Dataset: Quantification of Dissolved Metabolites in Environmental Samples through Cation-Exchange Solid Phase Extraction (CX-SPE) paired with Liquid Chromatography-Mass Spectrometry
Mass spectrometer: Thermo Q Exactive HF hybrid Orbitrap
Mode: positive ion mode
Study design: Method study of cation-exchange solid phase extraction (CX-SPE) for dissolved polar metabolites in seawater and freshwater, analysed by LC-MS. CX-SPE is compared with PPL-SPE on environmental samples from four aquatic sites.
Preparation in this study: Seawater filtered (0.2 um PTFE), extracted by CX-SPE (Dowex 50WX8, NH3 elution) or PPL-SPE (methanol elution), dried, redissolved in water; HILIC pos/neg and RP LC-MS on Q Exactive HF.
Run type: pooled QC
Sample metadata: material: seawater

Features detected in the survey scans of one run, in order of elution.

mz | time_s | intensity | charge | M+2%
241.003 | 179 | 2.2e4 | - | -
101.108 | 179 | 2.0e4 | - | -
82.049 | 179 | 1.9e4 | - | -
434.039 | 179 | 1.9e4 | - | -
109.102 | 180 | 2.5e4 | - | -
475.127 | 180 | 2.3e4 | - | -
151.033 | 180 | 2.3e4 | - | -
410.374 | 180 | 2.0e4 | - | -
416.215 | 180 | 2.0e4 | - | -
202.108 | 180 | 1.9e4 | - | -
252.048 | 181 | 2.4e4 | - | -
173.092 | 181 | 1.7e4 | - | -
215.103 | 182 | 2.4e4 | - | -
212.901 | 182 | 2.2e4 | - | -
100.051 | 182 | 2.1e4 | - | -
195.088 | 182 | 2.1e4 | - | -
251.055 | 182 | 1.8e4 | - | -
253.128 | 182 | 3.1e4 | - | -
261.121 | 182 | 2.3e4 | - | -
245.095 | 182 | 2.0e4 | - | -
152.107 | 182 | 1.7e4 | - | -
105.045 | 183 | 1.4e5 | - | -
117.102 | 183 | 2.5e4 | - | -
315.301 | 183 | 1.8e4 | - | -
100.087 | 184 | 2.1e4 | - | -
189.066 | 184 | 2.1e4 | - | -
217.107 | 184 | 2.0e4 | - | -
421.048 | 184 | 1.9e4 | - | -
149.060 | 184 | 1.8e4 | - | -
188.128 | 185 | 3.3e4 | - | -
245.079 | 185 | 2.7e4 | - | -
213.160 | 185 | 2.7e4 | - | -
406.057 | 185 | 2.6e4 | - | -
280.121 | 185 | 2.6e4 | - | -
216.124 | 185 | 2.3e4 | - | -
136.076 | 185 | 2.2e4 | - | -
179.064 | 185 | 2.0e4 | - | -
279.159 | 185 | 1.7e4 | - | -
438.179 | 185 | 1.7e4 | - | -
257.152 | 186 | 7.2e4 | - | -
216.066 | 186 | 3.0e4 | - | -
578.274 | 186 | 2.6e4 | - | -
493.327 | 186 | 2.1e4 | - | -
80.948 | 187 | 6.5e4 | - | -
186.113 | 187 | 2.2e4 | - | -
300.202 | 187 | 2.0e4 | - | -
227.177 | 187 | 1.8e4 | - | -
131.075 | 188 | 7.5e4 | - | -
148.097 | 188 | 3.8e4 | - | -
195.113 | 188 | 2.3e4 | - | -
179.118 | 188 | 2.2e4 | - | -
381.110 | 188 | 2.2e4 | - | -
416.215 | 188 | 2.0e4 | - | -
154.098 | 189 | 2.3e4 | - | -
315.158 | 189 | 2.1e4 | - | -
175.039 | 190 | 7.4e4 | - | -
484.058 | 190 | 3.4e4 | - | -
193.159 | 190 | 1.8e4 | - | -
154.123 | 190 | 1.8e4 | - | -
141.113 | 190 | 1.7e4 | - | -
82.945 | 191 | 2.3e4 | - | -
255.207 | 191 | 2.0e4 | - | -
249.124 | 192 | 2.2e4 | - | -
335.978 | 192 | 2.0e4 | - | -
298.176 | 193 | 2.1e4 | - | -
190.097 | 193 | 2.0e4 | - | -
127.062 | 193 | 2.0e4 | - | -
255.112 | 194 | 4.8e4 | - | -
131.082 | 194 | 2.5e4 | - | -
184.097 | 194 | 1.9e4 | - | -
175.098 | 194 | 1.8e4 | - | -
431.385 | 195 | 4.3e4 | - | -
236.081 | 195 | 2.9e4 | - | -
189.066 | 195 | 2.3e4 | - | -
108.081 | 195 | 1.9e4 | - | -
88.022 | 195 | 1.7e4 | - | -
138.128 | 196 | 4.4e4 | - | -
153.066 | 196 | 3.3e4 | - | -
156.066 | 196 | 3.2e4 | - | -
164.107 | 196 | 2.2e4 | - | -
154.050 | 196 | 1.7e4 | - | -
122.024 | 197 | 2.7e4 | - | -
182.081 | 197 | 2.5e4 | - | -
244.118 | 197 | 1.9e4 | - | -
434.039 | 197 | 1.9e4 | - | -
178.986 | 197 | 1.8e4 | - | -
283.165 | 197 | 1.7e4 | - | -
140.034 | 197 | 3.6e4 | - | -
86.097 | 197 | 2.0e4 | - | -
310.045 | 198 | 1.1e5 | - | -
211.294 | 198 | 2.4e4 | - | -
78.956 | 198 | 2.3e4 | - | -
212.164 | 198 | 2.2e4 | - | -
251.985 | 199 | 2.6e4 | - | -
168.113 | 199 | 2.4e4 | - | -
421.048 | 199 | 2.1e4 | - | -
89.035 | 199 | 1.7e4 | - | -
240.179 | 200 | 1.0e5 | - | -
112.062 | 200 | 4.6e4 | - | -
167.082 | 200 | 2.8e4 | - | -
220.169 | 200 | 2.2e4 | - | -
398.125 | 201 | 3.5e4 | - | -
680.480 | 201 | 3.0e4 | - | -
339.264 | 201 | 2.8e4 | - | -
214.127 | 201 | 2.4e4 | - | -
288.144 | 201 | 1.9e4 | - | -
100.087 | 201 | 1.9e4 | - | -
135.067 | 201 | 1.9e4 | - | -
65.027 | 202 | 5.8e4 | - | -
134.097 | 203 | 2.2e4 | - | -
67.030 | 203 | 2.2e4 | - | -
162.055 | 203 | 2.1e4 | - | -
88.022 | 203 | 2.1e4 | - | -
210.185 | 203 | 1.9e4 | - | -
505.121 | 203 | 1.8e4 | - | -
130.061 | 204 | 2.5e4 | - | -
113.060 | 204 | 2.5e4 | - | -
144.928 | 204 | 2.3e4 | - | -
436.343 | 204 | 1.8e4 | - | -
226.053 | 205 | 4.2e4 | - | -
95.050 | 205 | 2.6e4 | - | -
547.209 | 205 | 2.2e4 | - | -
202.108 | 205 | 2.0e4 | - | -
144.081 | 206 | 2.7e4 | - | -
151.075 | 207 | 9.1e4 | - | -
150.055 | 207 | 2.7e4 | - | -
400.058 | 207 | 2.2e4 | - | -
89.060 | 207 | 2.2e4 | - | -
225.123 | 207 | 1.8e4 | - | -
150.113 | 208 | 1.6e5 | - | -
130.006 | 208 | 2.7e4 | - | -
171.055 | 208 | 2.7e4 | - | -
234.185 | 208 | 2.6e4 | - | -
101.108 | 208 | 2.0e4 | - | -
154.061 | 208 | 1.9e4 | - | -
503.124 | 209 | 5.1e4 | - | -
459.114 | 209 | 3.1e4 | - | -
256.264 | 209 | 2.7e4 | - | -
227.176 | 209 | 2.5e4 | - | -
695.145 | 209 | 2.4e4 | - | -
445.116 | 209 | 1.7e4 | - | -
479.118 | 210 | 1.1e5 | 1 | -
97.084 | 210 | 2.6e4 | - | -
91.095 | 210 | 2.6e4 | - | -
416.215 | 210 | 1.9e4 | - | -
438.179 | 210 | 1.9e4 | - | -
85.040 | 210 | 1.7e4 | - | -
168.066 | 211 | 4.1e4 | - | -
126.078 | 211 | 3.8e4 | - | -
656.253 | 211 | 3.6e4 | - | -
145.076 | 211 | 2.6e4 | - | -
318.300 | 211 | 2.3e4 | - | -
251.055 | 211 | 2.2e4 | - | -
154.050 | 211 | 2.1e4 | - | -
152.118 | 211 | 1.8e4 | - | -
405.200 | 212 | 8.1e4 | - | -
294.033 | 212 | 4.2e4 | - | -
226.108 | 212 | 2.9e4 | - | -
421.048 | 212 | 2.3e4 | - | -
141.113 | 212 | 2.0e4 | - | -
512.504 | 212 | 2.8e4 | - | -
100.087 | 212 | 2.4e4 | - | -
210.185 | 212 | 2.2e4 | - | -
194.129 | 212 | 2.0e4 | - | -
399.347 | 212 | 1.9e4 | - | -
105.045 | 213 | 1.3e5 | - | -
170.100 | 213 | 1.2e5 | - | -
420.121 | 213 | 9.5e4 | - | -
211.294 | 213 | 2.8e4 | - | -
108.056 | 213 | 2.6e4 | - | -
212.901 | 213 | 2.3e4 | - | -
189.020 | 213 | 2.3e4 | - | -
382.201 | 213 | 2.2e4 | - | -
100.051 | 213 | 2.1e4 | - | -
61.048 | 213 | 1.7e4 | - | -
312.041 | 214 | 2.3e4 | - | -
108.081 | 214 | 2.1e4 | - | -
82.945 | 214 | 2.0e4 | - | -
355.103 | 214 | 1.9e4 | - | -
117.103 | 214 | 1.9e4 | - | -
212.165 | 214 | 1.9e4 | - | -
121.059 | 215 | 3.8e4 | - | -
505.121 | 215 | 2.1e4 | - | -
246.134 | 215 | 2.0e4 | - | -
137.071 | 216 | 2.5e4 | - | -
164.118 | 216 | 2.0e4 | - | -
229.097 | 216 | 1.8e4 | - | -
170.027 | 216 | 1.7e4 | - | -
154.080 | 217 | 8.3e4 | - | -
196.170 | 217 | 2.0e4 | - | -
254.160 | 217 | 1.8e4 | - | -
172.091 | 218 | 1.2e5 | - | -
132.056 | 218 | 2.1e4 | - | -
388.196 | 218 | 1.9e4 | - | -
176.001 | 219 | 1.6e5 | - | -
178.986 | 219 | 2.2e4 | - | -
115.051 | 219 | 2.1e4 | - | -
193.159 | 219 | 1.7e4 | - | -
209.102 | 220 | 4.6e4 | - | -
131.082 | 220 | 3.7e4 | - | -
399.347 | 220 | 1.8e4 | - | -
381.110 | 221 | 3.2e4 | - | -
416.021 | 221 | 2.8e4 | - | -
137.082 | 221 | 2.8e4 | - | -
164.093 | 221 | 2.2e4 | - | -
352.322 | 221 | 2.0e4 | - | -
115.123 | 221 | 1.7e4 | - | -
315.002 | 222 | 3.4e4 | - | -
177.114 | 222 | 2.0e4 | - | -
410.183 | 222 | 2.0e4 | - | -
82.053 | 222 | 1.8e4 | - | -
164.136 | 222 | 1.7e4 | - | -
173.100 | 223 | 6.0e4 | - | -
485.064 | 223 | 4.8e4 | - | -
273.976 | 223 | 4.5e4 | - | -
164.038 | 223 | 3.1e4 | - | -
346.118 | 223 | 3.0e4 | - | -
200.071 | 223 | 2.5e4 | - | -
135.097 | 223 | 2.4e4 | - | -
189.066 | 223 | 2.2e4 | - | -
318.170 | 223 | 2.1e4 | - | -
174.107 | 223 | 2.0e4 | - | -
179.118 | 224 | 2.3e4 | - | -
255.721 | 224 | 2.2e4 | - | -
227.172 | 224 | 2.1e4 | - | -
230.118 | 224 | 1.9e4 | - | -
354.337 | 224 | 1.9e4 | - | -
126.055 | 225 | 4.5e4 | - | -
179.064 | 225 | 2.0e4 | - | -
202.108 | 226 | 2.1e4 | - | -
355.102 | 226 | 1.7e4 | - | -
94.040 | 227 | 2.8e4 | - | -
144.928 | 227 | 1.7e4 | - | -
121.040 | 227 | 1.7e4 | - | -
335.978 | 228 | 1.9e4 | - | -
128.954 | 229 | 1.3e5 | - | -
371.327 | 229 | 1.9e4 | - | -
183.113 | 229 | 1.9e4 | - | -
126.077 | 230 | 3.3e4 | - | -
463.197 | 230 | 2.5e4 | - | -
391.190 | 230 | 2.5e4 | - | -
344.228 | 230 | 2.4e4 | - | -
217.107 | 230 | 2.2e4 | - | -
331.202 | 230 | 2.2e4 | - | -
211.294 | 230 | 2.1e4 | - | -
540.535 | 230 | 1.8e4 | - | -
436.343 | 230 | 1.8e4 | - | -
140.071 | 230 | 1.8e4 | - | -
340.348 | 230 | 1.7e4 | - | -
424.104 | 231 | 5.8e4 | - | -
93.034 | 231 | 3.2e4 | - | -
266.175 | 231 | 2.6e4 | - | -
154.050 | 231 | 2.4e4 | - | -
434.039 | 231 | 1.9e4 | - | -
113.060 | 231 | 1.8e4 | - | -
294.134 | 231 | 1.8e4 | - | -
140.143 | 231 | 1.7e4 | - | -
87.092 | 232 | 1.5e5 | - | -
97.040 | 232 | 8.1e4 | - | -
89.060 | 232 | 2.3e4 | - | -
108.081 | 232 | 2.0e4 | - | -
165.139 | 232 | 2.0e4 | - | -
154.123 | 232 | 1.7e4 | - | -
145.097 | 233 | 5.8e4 | - | -
366.051 | 233 | 4.8e4 | - | -
82.066 | 233 | 2.9e4 | - | -
258.279 | 233 | 2.8e4 | - | -
560.143 | 233 | 2.2e4 | - | -
256.264 | 233 | 2.2e4 | - | -
86.097 | 233 | 2.2e4 | - | -
115.095 | 233 | 2.1e4 | - | -
78.956 | 233 | 2.0e4 | - | -
194.129 | 233 | 1.8e4 | - | -
228.215 | 233 | 1.8e4 | - | -
132.102 | 234 | 1.5e5 | - | -
258.170 | 234 | 9.4e4 | - | -
93.070 | 234 | 7.9e4 | - | -
244.264 | 234 | 3.4e4 | - | -
173.092 | 234 | 2.7e4 | - | -
136.076 | 234 | 2.6e4 | - | -
175.098 | 234 | 2.6e4 | - | -
167.120 | 235 | 6.2e4 | - | -
315.301 | 235 | 5.1e4 | - | -
99.068 | 235 | 4.4e4 | - | -
144.081 | 235 | 4.1e4 | - | -
206.118 | 235 | 2.6e4 | - | -
98.097 | 235 | 2.6e4 | - | -
411.109 | 235 | 2.4e4 | - | -
438.179 | 235 | 2.1e4 | - | -
294.206 | 235 | 2.1e4 | - | -
193.159 | 235 | 2.1e4 | - | -
184.133 | 235 | 1.9e4 | - | -
281.150 | 235 | 1.9e4 | - | -
98.061 | 236 | 1.7e5 | - | -
230.248 | 236 | 1.1e5 | - | -
258.080 | 236 | 4.6e4 | - | -
136.971 | 236 | 3.2e4 | - | -
182.081 | 236 | 2.2e4 | - | -
200.128 | 236 | 1.9e4 | - | -
227.117 | 237 | 4.5e4 | - | -
126.078 | 237 | 3.2e4 | - | -
352.321 | 237 | 2.3e4 | - | -
164.093 | 237 | 1.7e4 | - | -
262.144 | 238 | 2.8e4 | - | -
209.129 | 238 | 2.4e4 | - | -
416.215 | 238 | 2.2e4 | - | -
181.109 | 238 | 1.9e4 | - | -
128.071 | 239 | 5.2e4 | - | -
214.127 | 239 | 2.5e4 | - | -
255.207 | 239 | 1.9e4 | - | -
127.073 | 240 | 1.3e5 | - | -
279.159 | 240 | 3.0e4 | - | -
411.260 | 240 | 2.5e4 | - | -
136.039 | 240 | 2.4e4 | - | -
121.076 | 240 | 1.9e4 | - | -
235.913 | 241 | 2.4e4 | - | -
245.096 | 241 | 2.2e4 | - | -
230.118 | 241 | 1.8e4 | - | -
103.956 | 241 | 1.8e4 | - | -
163.050 | 242 | 4.7e4 | - | -
663.454 | 242 | 2.8e4 | - | -
258.243 | 242 | 2.3e4 | - | -
135.044 | 242 | 2.0e4 | - | -
179.118 | 242 | 2.0e4 | - | -
234.185 | 242 | 1.9e4 | - | -
316.176 | 242 | 1.9e4 | - | -
194.129 | 242 | 1.8e4 | - | -
137.046 | 243 | 2.9e4 | - | -
695.146 | 243 | 2.8e4 | - | -
388.197 | 243 | 2.5e4 | - | -
212.164 | 243 | 2.3e4 | - | -
240.142 | 243 | 2.3e4 | - | -
506.206 | 243 | 2.1e4 | - | -
82.945 | 243 | 2.0e4 | - | -
412.992 | 243 | 2.0e4 | - | -
357.967 | 243 | 1.8e4 | - | -
89.035 | 243 | 1.8e4 | - | -
168.113 | 243 | 2.8e4 | - | -
211.294 | 243 | 2.4e4 | - | -
216.066 | 243 | 2.0e4 | - | -
371.327 | 243 | 2.0e4 | - | -
61.048 | 243 | 1.8e4 | - | -
158.097 | 244 | 2.5e4 | - | -
164.107 | 244 | 2.3e4 | - | -
289.176 | 244 | 2.3e4 | - | -
154.050 | 244 | 2.2e4 | - | -
151.033 | 244 | 2.1e4 | - | -
150.091 | 244 | 1.7e4 | - | -
159.999 | 244 | 1.7e4 | - | -
318.300 | 246 | 2.4e4 | - | -
421.233 | 246 | 2.1e4 | - | -
354.336 | 246 | 2.1e4 | - | -
717.127 | 246 | 1.9e4 | - | -
384.978 | 247 | 2.2e4 | - | -
167.082 | 247 | 1.8e4 | - | -
225.123 | 248 | 1.9e4 | - | -
294.952 | 249 | 5.7e4 | - | -
620.943 | 249 | 2.5e4 | - | -
149.060 | 249 | 2.3e4 | - | -
121.084 | 249 | 2.2e4 | - | -
144.928 | 249 | 2.1e4 | - | -
410.374 | 249 | 2.1e4 | - | -
119.061 | 249 | 2.0e4 | - | -
355.103 | 249 | 2.0e4 | - | -
127.062 | 249 | 1.8e4 | - | -
110.060 | 250 | 2.2e5 | - | -
292.036 | 250 | 8.2e4 | - | -
91.095 | 250 | 2.6e4 | - | -
251.055 | 250 | 2.5e4 | - | -
170.027 | 250 | 2.3e4 | - | -
143.040 | 250 | 2.3e4 | - | -
100.087 | 250 | 2.1e4 | - | -
202.108 | 250 | 1.9e4 | - | -
208.097 | 250 | 1.8e4 | - | -
406.204 | 251 | 2.6e4 | - | -
281.150 | 251 | 2.1e4 | - | -
100.051 | 252 | 2.0e4 | - | -
89.060 | 252 | 1.8e4 | - | -
249.124 | 253 | 2.4e4 | - | -
240.142 | 253 | 2.0e4 | - | -
119.086 | 253 | 1.8e4 | - | -
78.956 | 253 | 1.8e4 | - | -
180.160 | 254 | 3.2e4 | - | -
182.118 | 254 | 3.1e4 | - | -
247.166 | 254 | 2.6e4 | - | -
154.050 | 254 | 2.3e4 | - | -
371.229 | 254 | 2.0e4 | - | -
179.064 | 254 | 2.0e4 | - | -
252.940 | 254 | 1.9e4 | - | -
82.053 | 254 | 1.8e4 | - | -
251.223 | 254 | 1.7e4 | - | -
396.109 | 255 | 2.9e4 | - | -
369.100 | 255 | 2.1e4 | - | -
134.097 | 255 | 1.7e4 | - | -
193.002 | 256 | 3.4e4 | - | -
162.055 | 256 | 3.1e4 | - | -
82.049 | 256 | 1.8e4 | - | -
146.081 | 257 | 5.2e4 | - | -
117.103 | 257 | 4.0e4 | - | -
152.118 | 257 | 1.9e4 | - | -
